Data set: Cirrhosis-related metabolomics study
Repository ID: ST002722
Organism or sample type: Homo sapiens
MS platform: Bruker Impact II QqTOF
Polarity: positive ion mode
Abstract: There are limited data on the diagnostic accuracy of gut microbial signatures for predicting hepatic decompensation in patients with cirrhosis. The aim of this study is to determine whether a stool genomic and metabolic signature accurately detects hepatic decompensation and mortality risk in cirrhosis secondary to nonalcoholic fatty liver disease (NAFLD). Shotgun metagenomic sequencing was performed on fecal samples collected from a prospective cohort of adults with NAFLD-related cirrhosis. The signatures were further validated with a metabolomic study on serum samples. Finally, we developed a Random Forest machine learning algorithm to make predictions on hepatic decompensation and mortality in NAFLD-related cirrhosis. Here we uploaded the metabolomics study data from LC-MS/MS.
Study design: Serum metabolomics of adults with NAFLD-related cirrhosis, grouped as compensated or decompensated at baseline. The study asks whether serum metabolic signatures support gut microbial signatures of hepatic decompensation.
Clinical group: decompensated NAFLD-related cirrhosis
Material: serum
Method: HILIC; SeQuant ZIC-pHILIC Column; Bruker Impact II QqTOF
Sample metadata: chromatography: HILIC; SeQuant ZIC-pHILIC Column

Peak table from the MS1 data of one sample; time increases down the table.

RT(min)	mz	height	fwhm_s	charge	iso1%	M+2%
2.16	766.529	3.8e3	21	-	-	-
2.16	743.855	3.2e3	27	3	81	-
2.16	816.569	3.1e3	24	-	-	-
2.16	758.865	2.8e3	18	-	-	-
2.16	840.588	2.7e3	15	-	-	-
2.21	228.202	2.1e4	24	-	-	-
2.21	400.298	1.5e4	18	1	22	-
2.21	444.324	1.5e4	18	1	27	-
2.21	488.350	1.4e4	18	1	29	-
2.21	251.191	1.3e4	15	-	-	-
2.21	289.208	1.0e4	18	-	-	-
2.21	356.272	1.0e4	15	-	-	-
2.21	532.376	1.0e4	21	1	33	-
2.21	576.403	7.7e3	21	1	40	-
2.21	339.245	5.9e3	12	-	-	-
2.21	620.429	5.8e3	21	1	45	-
2.21	271.197	5.7e3	15	-	-	-
2.21	462.314	5.5e3	21	-	-	-
2.21	295.219	5.3e3	15	-	-	-
2.21	664.459	4.9e3	24	-	-	-
2.21	445.288	4.1e3	39	-	-	-
2.21	817.576	3.9e3	33	-	-	-
2.21	788.556	3.6e3	36	-	-	-
2.21	766.540	3.5e3	39	-	-	-
2.21	708.490	3.5e3	21	-	-	-
2.21	723.509	3.4e3	24	-	-	-
2.21	752.529	2.9e3	42	-	-	-
2.21	752.514	2.9e3	21	-	-	-
2.21	650.451	2.7e3	24	-	-	-
2.26	275.192	4.7e5	15	1	14	2
2.26	257.181	1.8e5	18	1	16	2
2.26	292.219	2.5e4	18	1	21	-
2.26	430.308	1.7e4	18	1	20	-
2.26	474.334	9.5e3	18	-	-	-
2.26	518.360	7.7e3	18	-	-	-
2.26	434.282	5.7e3	18	-	-	-
2.26	562.386	5.5e3	21	-	-	-
2.26	239.170	4.2e3	18	-	-	-
2.26	606.415	4.1e3	21	-	-	-
2.26	773.548	3.8e3	30	2	47	-
